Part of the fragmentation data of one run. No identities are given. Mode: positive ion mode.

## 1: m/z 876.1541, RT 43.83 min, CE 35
S (over 33%): m/z 829.590, 786.390, 835.406, 761.786, 805.507, 670.394, 802.467
M (8 to 33%): m/z 806.281, 830.690, 634.980, 825.534, 717.477, 762.573, 753.589

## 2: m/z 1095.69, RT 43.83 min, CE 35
S (over 33%): m/z 1077.452, 942.382, 850.638, 1015.405, 958.054, 1032.833, 1080.564, 1069.692, 962.729, 1050.703, 1042.797, 1004.225, 843.563, 1072.778, 1081.591, 1036.867
M (8 to 33%): m/z 1086.180, 917.237, 966.203, 954.338, 562.737, 941.681, 600.368, 830.365, 927.602, 839.635, 1067.362, 782.433, 1030.387, 757.692, 939.845, 1010.171, 845.703, 1079.488, 884.914, 638.852

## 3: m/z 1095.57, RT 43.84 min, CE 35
S (over 33%): m/z 1068.646, 1064.166
M (8 to 33%): m/z 1065.482, 1056.615, 1080.407, 905.812

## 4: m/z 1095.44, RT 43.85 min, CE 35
S (over 33%): m/z 1080.125, 1011.557

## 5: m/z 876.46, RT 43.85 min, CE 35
S (over 33%): m/z 825.570, 802.944, 762.354, 830.254
M (8 to 33%): m/z 803.599, 757.029, 826.306, 837.091, 786.755, 730.711, 835.211, 782.944, 811.236

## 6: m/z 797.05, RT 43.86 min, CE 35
S (over 33%): m/z 778.035, 753.795, 761.827
M (8 to 33%): m/z 762.443, 757.146, 766.422, 775.886, 780.421, 730.570, 782.904, 505.645, 770.690, 717.005, 725.685, 757.956, 663.995

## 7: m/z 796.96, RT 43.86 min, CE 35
S (over 33%): m/z 777.989, 753.762, 780.831
M (8 to 33%): m/z 762.089, 727.675, 775.460, 762.876, 783.746, 668.019
W (up to 8%): m/z 730.171

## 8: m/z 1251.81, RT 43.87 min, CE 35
S (over 33%): m/z 1100.169, 1191.058, 1118.351, 1204.855, 970.162, 1069.913
M (8 to 33%): m/z 1223.004, 1101.123, 1223.742, 1142.333, 975.813, 1144.026, 1235.576, 1143.141, 1181.646, 816.374, 949.432, 883.144, 1232.564, 762.591, 830.234, 477.442, 918.402, 1058.297, 870.366, 943.030, 602.732, 1067.234, 1054.594, 490.516, 898.326, 1102.928, 732.675, 1038.507
W (up to 8%): m/z 997.927, 738.460

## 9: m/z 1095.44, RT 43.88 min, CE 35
S (over 33%): m/z 1063.721, 984.810, 973.268, 972.650, 1070.718

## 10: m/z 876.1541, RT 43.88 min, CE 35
S (over 33%): m/z 829.999, 762.294, 786.666, 802.597, 753.951
M (8 to 33%): m/z 670.424, 805.695, 825.584, 838.563, 827.825, 671.140, 711.612, 835.563

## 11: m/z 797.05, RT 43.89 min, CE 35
S (over 33%): m/z 778.009, 753.639, 761.957, 757.178
M (8 to 33%): m/z 780.541, 730.466, 762.889, 768.068, 775.680, 670.471, 660.823

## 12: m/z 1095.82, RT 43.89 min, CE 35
S (over 33%): m/z 942.068, 762.590, 1076.336, 1015.121, 850.382, 894.711, 830.140

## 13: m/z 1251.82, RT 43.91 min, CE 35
S (over 33%): m/z 1143.090, 1237.199, 1213.202, 820.643, 1223.699, 611.511, 1198.562, 894.245, 1207.504, 1078.190, 1091.060, 1102.085
M (8 to 33%): m/z 1070.588, 1100.291, 1224.761, 763.716, 1179.700, 1135.672, 917.785, 1096.467, 1145.172, 1046.051, 1209.289, 1100.983, 923.484, 914.201, 1216.856, 1234.915, 880.691, 1195.039, 961.799, 1142.293, 1158.524, 1222.271, 645.816, 1133.543

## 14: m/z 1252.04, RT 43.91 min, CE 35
S (over 33%): m/z 1216.372, 1142.209
M (8 to 33%): m/z 1142.891, 1105.846, 1222.639, 1234.963, 1099.732, 1212.744, 893.403, 1191.719, 1218.491, 1032.564, 1223.483, 1192.530, 1178.441, 1219.515
W (up to 8%): m/z 1208.918, 762.040, 1236.518, 1207.461, 638.422, 1100.462, 1088.629, 941.903, 757.266, 1150.057, 1184.496, 1119.756, 1098.044, 1014.787, 1094.263, 838.908

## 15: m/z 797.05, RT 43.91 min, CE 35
S (over 33%): m/z 778.119, 761.885, 780.652, 753.695
M (8 to 33%): m/z 757.156, 730.498, 748.838, 663.949, 766.351, 754.323, 758.088, 711.316, 707.977, 696.028

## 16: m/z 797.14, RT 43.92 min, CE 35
S (over 33%): m/z 778.136, 753.706, 761.846, 762.505
M (8 to 33%): m/z 756.768, 663.822, 748.680, 782.867, 775.724, 754.558, 781.079, 766.544, 757.505, 670.289

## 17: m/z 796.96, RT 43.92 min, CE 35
S (over 33%): m/z 778.046, 762.205, 753.921
M (8 to 33%): m/z 782.692, 757.391, 779.283, 775.545, 776.277, 730.490

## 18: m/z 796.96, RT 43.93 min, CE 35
S (over 33%): m/z 778.202, 753.653, 762.030, 780.635, 756.784
M (8 to 33%): m/z 730.397, 748.698, 757.721, 772.234, 670.363, 779.369

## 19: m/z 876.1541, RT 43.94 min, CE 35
S (over 33%): m/z 802.972, 829.756, 825.483, 786.992, 730.981, 768.782, 753.938

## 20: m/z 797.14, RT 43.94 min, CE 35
S (over 33%): m/z 762.185, 778.175, 753.953, 783.060
M (8 to 33%): m/z 756.978, 730.441, 766.459, 714.071, 763.363, 670.272, 748.766, 663.883, 777.210

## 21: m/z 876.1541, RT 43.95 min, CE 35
S (over 33%): m/z 829.760, 761.990, 753.927, 786.465, 835.340, 805.762
M (8 to 33%): m/z 802.684, 830.768, 757.225, 828.066, 762.714, 795.288, 670.522, 717.784, 846.199

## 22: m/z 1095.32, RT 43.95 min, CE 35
S (over 33%): m/z 850.561, 842.636, 1079.651, 944.590, 1065.004, 851.173, 953.543

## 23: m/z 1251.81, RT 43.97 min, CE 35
S (over 33%): m/z 1204.133, 1223.574, 1213.955, 1142.427, 1139.939, 635.432, 1100.566, 767.557, 1224.177
M (8 to 33%): m/z 1036.079, 765.473, 1143.370, 1201.634, 1199.221, 1186.488, 861.217, 781.982, 1015.694, 824.940, 1021.653, 1115.356, 1233.532, 807.763, 1198.011, 974.031, 1187.121, 1119.125, 1065.153, 551.238, 1082.636, 793.315, 1145.649, 1234.655, 1044.367, 680.952, 1101.170

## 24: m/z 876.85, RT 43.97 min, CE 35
S (over 33%): m/z 829.789, 754.065, 761.887, 786.568, 802.562, 805.984
M (8 to 33%): m/z 825.309, 787.211, 849.193, 832.722, 730.734, 783.041, 670.211, 762.745, 805.044, 711.966, 748.018, 757.169, 750.761, 839.284, 815.952, 795.338, 826.320, 635.089, 664.023, 809.935, 835.960, 808.530, 827.814, 835.221, 772.101, 831.165, 755.049, 860.884, 834.245
W (up to 8%): m/z 733.757

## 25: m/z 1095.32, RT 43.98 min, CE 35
S (over 33%): m/z 982.408, 851.359, 944.899, 907.822

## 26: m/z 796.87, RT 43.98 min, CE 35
S (over 33%): m/z 753.799, 730.451, 761.776, 780.513, 777.868
M (8 to 33%): m/z 757.065, 659.907, 767.843

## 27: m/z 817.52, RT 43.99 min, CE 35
S (over 33%): m/z 799.486, 753.596, 638.058, 736.912, 804.012, 786.258, 656.269, 792.731, 805.505, 741.679, 779.414
M (8 to 33%): m/z 737.587

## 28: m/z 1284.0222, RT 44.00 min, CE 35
S (over 33%): m/z 850.375, 1236.209, 1251.361, 1217.341, 1245.531, 1226.142, 1194.254, 1247.696, 1267.177, 1029.350, 1210.677, 1269.628, 1252.750, 1232.677, 1188.371, 895.697, 1221.381, 981.839, 982.570, 1252.140, 1259.267, 1043.553, 1087.237
M (8 to 33%): m/z 996.954, 1243.140, 1070.792, 1223.587, 563.422, 1265.640, 1207.709, 892.362, 1190.844, 1113.523, 1249.992, 960.597, 1235.391

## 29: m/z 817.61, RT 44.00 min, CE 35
S (over 33%): m/z 736.695, 803.894, 786.278, 738.119, 753.815, 802.620, 799.620
M (8 to 33%): m/z 615.059, 638.118, 759.557

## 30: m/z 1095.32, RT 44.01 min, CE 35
S (over 33%): m/z 1080.313, 1042.720, 1062.441, 1051.893, 981.706, 850.249, 941.235

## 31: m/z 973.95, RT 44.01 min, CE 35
S (over 33%): m/z 941.872, 762.119, 893.374, 829.589, 802.489
M (8 to 33%): m/z 913.041, 959.226, 914.114, 905.106, 948.308, 756.859, 943.172, 919.407, 848.761

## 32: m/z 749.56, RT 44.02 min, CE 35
S (over 33%): m/z 717.065, 638.231, 736.794, 663.051, 707.634
M (8 to 33%): m/z 713.369, 730.319, 589.840, 690.472, 727.074, 705.562, 666.029, 686.801, 614.999, 636.042, 723.004, 433.246, 714.040, 574.877, 667.980
W (up to 8%): m/z 610.124, 594.801, 638.925, 670.543, 516.873, 661.314, 565.493, 725.705, 702.269, 689.400, 626.809, 684.999, 668.915, 719.681, 732.053, 366.173

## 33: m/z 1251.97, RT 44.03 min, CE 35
S (over 33%): m/z 1216.380, 1142.323
M (8 to 33%): m/z 1212.935, 1191.876, 1143.132, 1223.167, 1100.229, 1088.804, 761.914, 893.247, 1155.852, 1105.717, 1235.066, 1117.503
W (up to 8%): m/z 1123.078, 1218.802, 1170.895, 1232.489, 1220.215, 1195.766, 1224.521, 1222.370, 1208.018, 1189.846, 834.580, 1149.738, 927.447, 1197.270, 1163.805, 991.714, 1237.622, 807.431, 1205.013, 1184.746, 1007.581, 1106.388

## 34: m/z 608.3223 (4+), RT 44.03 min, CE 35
S (over 33%): m/z 729.753, 767.407, 575.756, 1996.248
M (8 to 33%): m/z 1988.511, 1981.800, 686.999, 1956.099, 1822.098, 1981.065, 643.867, 1957.010, 1993.596
W (up to 8%): m/z 758.104, 761.569, 1948.336, 515.226, 1992.547, 1093.879, 1985.672, 547.495, 1984.262, 1953.183, 1943.019, 1964.109, 1960.829, 1927.018, 1951.615, 1832.539

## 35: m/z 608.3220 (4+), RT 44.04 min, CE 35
S (over 33%): m/z 767.344, 729.642, 1997.394, 575.736, 1968.862
M (8 to 33%): m/z 1985.135, 1881.669, 1988.969, 1989.610, 1994.133, 1995.498, 1930.452, 686.876, 547.333
W (up to 8%): m/z 1977.637, 1954.190, 1963.344, 1932.232, 761.292, 1982.854, 1915.130, 1974.932, 515.276, 1945.076, 1961.797, 577.456, 1979.050, 755.836, 643.918, 1983.989, 757.843, 1986.870, 543.918, 775.429, 1907.810, 1950.969

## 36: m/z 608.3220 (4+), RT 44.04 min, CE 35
S (over 33%): m/z 767.509, 729.821, 575.831
M (8 to 33%): m/z 1992.751, 1998.572, 761.529, 1948.069, 1851.023, 1970.125, 547.811, 686.869
W (up to 8%): m/z 1942.326, 1952.974, 1964.980, 1980.602, 687.567, 1981.882, 644.107, 1976.441, 1996.507, 568.970, 768.504, 1978.613, 533.164, 758.328, 720.929, 1962.835, 1997.647, 571.942

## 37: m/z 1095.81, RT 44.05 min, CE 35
S (over 33%): m/z 1076.236, 959.451, 851.553, 942.213, 912.656, 1007.432, 984.933
M (8 to 33%): m/z 910.991, 894.574, 945.023, 505.144, 1012.517, 1052.631, 914.028, 1082.232, 896.372, 1037.362, 935.945, 852.686, 1041.303, 567.479
W (up to 8%): m/z 846.466, 981.896, 855.686, 638.583, 1066.785, 898.179, 901.933, 845.691, 893.553

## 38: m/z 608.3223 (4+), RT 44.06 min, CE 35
S (over 33%): m/z 767.422, 729.683, 575.700, 1953.450
M (8 to 33%): m/z 1997.415, 1965.427, 1994.124, 687.099
W (up to 8%): m/z 1797.799, 1923.067, 1940.830, 1999.573, 643.982, 761.508, 1985.036, 1948.021, 1973.812, 908.779, 1998.798, 568.785, 1954.641, 547.760, 1945.010

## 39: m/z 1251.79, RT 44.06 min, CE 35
S (over 33%): m/z 1216.269, 1142.077
M (8 to 33%): m/z 1223.114, 1100.062, 1213.470, 1221.261, 1237.948, 1105.725, 1234.461, 852.507, 1220.158, 1218.397, 1212.592, 1193.216, 1142.718, 834.492, 1178.705, 1159.010, 1145.938, 1127.988, 1191.764
W (up to 8%): m/z 997.411, 1224.128, 850.488, 1233.672, 1233.030, 1230.780, 893.607, 1129.473, 1123.879, 1203.743, 1108.301, 965.698, 888.203, 1135.132, 1037.021

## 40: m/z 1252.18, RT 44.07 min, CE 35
S (over 33%): m/z 1216.485, 1142.288, 1142.896
M (8 to 33%): m/z 1105.921, 1100.050, 1207.664, 1223.007, 1203.361, 1222.394, 1032.675, 1233.459, 1191.741, 762.042
W (up to 8%): m/z 893.307, 1210.541, 1033.809, 1212.740, 1192.754, 1217.386, 1190.391, 638.375, 1106.536, 1170.939, 1100.924, 1208.978, 1090.854, 1213.546

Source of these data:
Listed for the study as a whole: food metagenome, blank sample
Mass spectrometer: LTQ-FT (Thermo Fisher Scientific)
This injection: food: Liquid milk; organism: food metagenome
Dataset: Untargeted metabolome analysis of foods using LC-MS (1)
Repository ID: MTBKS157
